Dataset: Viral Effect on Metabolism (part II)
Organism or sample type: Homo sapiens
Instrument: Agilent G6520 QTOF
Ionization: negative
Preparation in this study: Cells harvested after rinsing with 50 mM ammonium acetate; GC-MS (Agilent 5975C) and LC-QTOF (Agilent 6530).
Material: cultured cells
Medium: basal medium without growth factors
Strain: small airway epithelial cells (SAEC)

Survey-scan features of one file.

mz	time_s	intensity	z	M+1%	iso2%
307.021	1403	1.3e3	-	-	-
234.048	1403	1.2e3	-	-	-
288.910	1404	1.7e3	-	-	-
116.998	1405	1.4e3	-	-	-
518.848	1406	1.6e3	-	-	-
155.061	1406	1.4e3	-	-	-
198.959	1407	1.3e3	-	-	-
461.288	1407	1.3e3	-	-	-
473.275	1408	1.7e3	-	-	-
215.036	1408	1.4e3	-	-	-
439.875	1414	1.6e3	-	-	-
132.997	1416	1.4e3	-	-	-
578.815	1416	1.2e3	1	45	-
318.890	1417	1.3e3	-	-	-
271.080	1418	1.8e3	-	-	-
198.956	1418	1.5e3	-	-	-
121.130	1423	1.4e3	-	-	-
380.897	1423	1.4e3	-	-	-
473.277	1424	1.7e3	-	-	-
176.979	1425	1.5e3	-	-	-
188.940	1425	1.5e3	-	-	-
195.035	1426	1.8e3	-	-	-
450.308	1426	1.2e3	-	-	-
116.997	1427	1.2e3	-	-	-
380.902	1428	1.8e3	-	-	-
168.964	1429	1.6e3	-	-	-
288.912	1430	2.0e3	-	-	-
255.027	1430	1.6e3	-	-	-
215.035	1430	1.4e3	-	-	-
249.026	1431	2.5e3	-	-	-
210.919	1433	3.6e3	-	-	-
196.904	1433	1.5e3	-	-	-
216.920	1433	1.5e3	-	-	-
208.935	1434	3.8e3	-	-	-
263.039	1435	1.4e3	-	-	-
345.013	1436	2.0e3	-	-	-
198.955	1436	1.6e3	-	-	-
260.919	1436	1.5e3	-	-	-
270.937	1436	1.1e3	-	-	-
297.026	1437	1.5e3	-	-	-
192.903	1438	2.3e3	-	-	-
476.332	1438	1.8e3	2	59	-
171.138	1438	1.4e3	-	-	-
339.030	1440	1.2e3	-	-	-
306.079	1440	1.1e3	-	-	-
98.952	1441	2.1e3	-	-	-
473.282	1441	1.7e3	-	-	-
168.964	1444	1.5e3	-	-	-
191.020	1444	1.4e3	-	-	-
450.314	1444	1.3e3	-	-	-
412.823	1444	1.2e3	-	-	-
448.986	1445	1.2e3	-	-	-
209.069	1451	2.8e3	-	-	-
263.038	1451	1.6e3	-	-	-
356.994	1452	2.8e3	-	-	-
312.901	1452	1.5e3	-	-	-
311.901	1452	1.2e3	-	-	-
338.896	1454	3.1e3	-	-	-
325.023	1455	1.7e3	-	-	-
195.936	1455	1.2e3	-	-	-
195.034	1456	1.4e3	-	-	-
253.070	1457	3.3e3	-	-	-
463.289	1458	1.2e3	-	-	-
473.277	1459	1.7e3	-	-	-
134.973	1460	2.3e3	-	-	-
254.958	1460	1.4e3	-	-	-
254.022	1461	1.4e3	-	-	-
364.889	1461	1.3e3	-	-	-
440.871	1462	2.5e3	1	43	-
475.841	1462	1.5e3	-	-	-
339.029	1462	1.3e3	-	-	-
196.932	1462	1.2e3	-	-	-
380.902	1463	1.6e3	-	-	-
234.048	1464	1.2e3	-	-	-
249.025	1466	2.5e3	-	-	-
198.958	1467	1.4e3	-	-	-
599.377	1468	1.4e3	-	-	-
380.902	1469	1.5e3	-	-	-
390.965	1469	1.2e3	-	-	-
176.979	1471	1.4e3	-	-	-
196.904	1472	1.7e3	-	-	-
450.312	1472	1.3e3	-	-	-
351.094	1472	1.1e3	-	-	-
432.264	1473	1.6e3	-	-	-
448.268	1474	1.4e3	-	-	-
215.036	1475	1.5e3	-	-	-
195.036	1476	1.2e3	-	-	-
434.970	1480	1.8e3	-	-	-
380.896	1481	1.3e3	-	-	-
414.873	1485	2.5e3	1	33	31
255.024	1486	1.7e3	-	-	-
339.033	1486	1.2e3	-	-	-
456.831	1487	1.6e3	-	-	-
215.034	1487	1.4e3	-	-	-
176.977	1488	1.2e3	-	-	-
307.014	1489	1.2e3	-	-	-
297.030	1490	1.5e3	-	-	-
286.099	1491	1.2e3	-	-	-
325.021	1493	1.7e3	-	-	-
254.906	1495	2.0e3	-	-	-
